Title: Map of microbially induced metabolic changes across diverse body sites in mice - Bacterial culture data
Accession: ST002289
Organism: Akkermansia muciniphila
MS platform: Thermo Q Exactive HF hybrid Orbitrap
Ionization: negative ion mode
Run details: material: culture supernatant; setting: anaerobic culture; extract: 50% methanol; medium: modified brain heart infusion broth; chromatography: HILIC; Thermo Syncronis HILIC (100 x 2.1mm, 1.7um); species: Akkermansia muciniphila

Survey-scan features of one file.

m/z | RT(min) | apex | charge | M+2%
94.942 | 6.72 | 6.3e4 | - | -
500.633 | 6.72 | 6.3e4 | - | -
446.669 | 6.72 | 6.1e4 | - | -
578.560 | 6.72 | 5.7e4 | - | -
437.988 | 6.72 | 5.5e4 | - | -
352.761 | 6.72 | 5.0e4 | - | -
221.902 | 6.72 | 4.9e4 | - | -
332.749 | 6.72 | 3.3e4 | - | -
464.640 | 6.72 | 3.1e4 | - | -
592.536 | 6.72 | 3.1e4 | - | -
215.867 | 6.72 | 2.8e4 | - | -
304.741 | 6.72 | 2.8e4 | - | -
220.797 | 6.72 | 2.6e4 | - | -
506.624 | 6.72 | 2.6e4 | - | -
92.934 | 6.72 | 2.3e4 | - | -
164.796 | 6.72 | 2.1e4 | - | -
480.614 | 6.72 | 1.9e4 | - | -
564.583 | 6.72 | 1.9e4 | - | -
324.932 | 6.72 | 1.8e4 | - | -
555.902 | 6.72 | 1.5e4 | - | -
508.621 | 6.72 | 1.4e4 | - | -
195.760 | 6.72 | 1.4e4 | - | -
638.515 | 6.72 | 1.1e4 | - | -
222.029 | 6.73 | 8.7e4 | 1 | 33
404.684 | 6.73 | 7.3e4 | - | -
338.784 | 6.73 | 5.8e4 | - | -
291.940 | 6.73 | 4.2e4 | - | -
560.588 | 6.73 | 3.5e4 | - | -
429.197 | 6.73 | 3.5e4 | - | -
580.557 | 6.73 | 3.1e4 | - | -
558.592 | 6.73 | 3.0e4 | - | -
200.047 | 6.73 | 2.8e4 | - | -
412.716 | 6.73 | 2.7e4 | - | -
290.016 | 6.73 | 2.5e4 | - | -
248.032 | 6.73 | 2.3e4 | - | -
521.184 | 6.73 | 2.3e4 | - | -
92.922 | 6.73 | 1.8e4 | - | -
105.957 | 6.73 | 1.7e4 | - | -
217.864 | 6.73 | 1.7e4 | - | -
279.987 | 6.73 | 1.4e4 | - | -
632.524 | 6.73 | 1.3e4 | - | -
465.173 | 6.73 | 1.2e4 | - | -
298.796 | 6.73 | 1.2e4 | - | -
686.334 | 6.73 | 1.1e4 | - | -
414.713 | 6.73 | 1.1e4 | - | -
94.942 | 6.74 | 8.4e4 | - | -
289.943 | 6.74 | 6.7e4 | - | -
300.045 | 6.74 | 4.1e4 | - | -
350.763 | 6.74 | 3.7e4 | - | -
299.972 | 6.74 | 3.2e4 | - | -
410.719 | 6.74 | 3.2e4 | - | -
495.947 | 6.74 | 3.1e4 | - | -
452.704 | 6.74 | 3.0e4 | - | -
117.019 | 6.74 | 2.9e4 | - | -
454.701 | 6.74 | 2.9e4 | - | -
340.781 | 6.74 | 2.3e4 | - | -
498.636 | 6.74 | 2.1e4 | - | -
324.912 | 6.74 | 1.8e4 | - | -
453.962 | 6.74 | 1.6e4 | - | -
419.155 | 6.74 | 1.3e4 | - | -
455.132 | 6.74 | 1.2e4 | - | -
94.931 | 6.74 | 1.2e4 | - | -
347.975 | 6.74 | 1.2e4 | - | -
692.479 | 6.74 | 1.2e4 | - | -
301.969 | 6.74 | 1.2e4 | - | -
356.181 | 6.75 | 3.0e4 | - | -
102.976 | 6.75 | 2.8e4 | - | -
468.677 | 6.75 | 2.4e4 | - | -
147.044 | 6.75 | 2.1e4 | - | -
286.139 | 6.75 | 1.8e4 | - | -
326.909 | 6.75 | 1.8e4 | - | -
310.000 | 6.75 | 1.8e4 | - | -
368.734 | 6.75 | 1.5e4 | - | -
497.944 | 6.75 | 1.5e4 | - | -
408.722 | 6.75 | 1.4e4 | - | -
525.246 | 6.75 | 1.2e4 | - | -
176.889 | 6.75 | 1.2e4 | - | -
298.061 | 6.75 | 1.1e4 | - | -
84.009 | 6.76 | 3.5e4 | - | -
185.844 | 6.76 | 2.9e4 | - | -
204.042 | 6.76 | 2.7e4 | - | -
633.323 | 6.76 | 2.2e4 | - | -
493.950 | 6.76 | 2.0e4 | - | -
92.935 | 6.76 | 1.7e4 | - | -
302.149 | 6.76 | 1.4e4 | - | -
358.004 | 6.76 | 1.2e4 | - | -
279.108 | 6.77 | 9.2e4 | 1 | -
183.847 | 6.77 | 4.4e4 | - | -
94.908 | 6.77 | 4.2e4 | - | -
308.779 | 6.77 | 1.5e4 | - | -
300.119 | 6.78 | 7.3e4 | - | -
292.805 | 6.78 | 6.9e4 | - | -
336.095 | 6.78 | 2.8e4 | - | -
341.145 | 6.78 | 2.2e4 | - | -
398.739 | 6.78 | 1.3e4 | - | -
394.745 | 6.79 | 4.2e4 | - | -
237.100 | 6.79 | 3.5e4 | - | -
396.742 | 6.79 | 2.8e4 | 2 | -
392.748 | 6.79 | 2.1e4 | - | -
317.040 | 6.79 | 1.9e4 | - | -
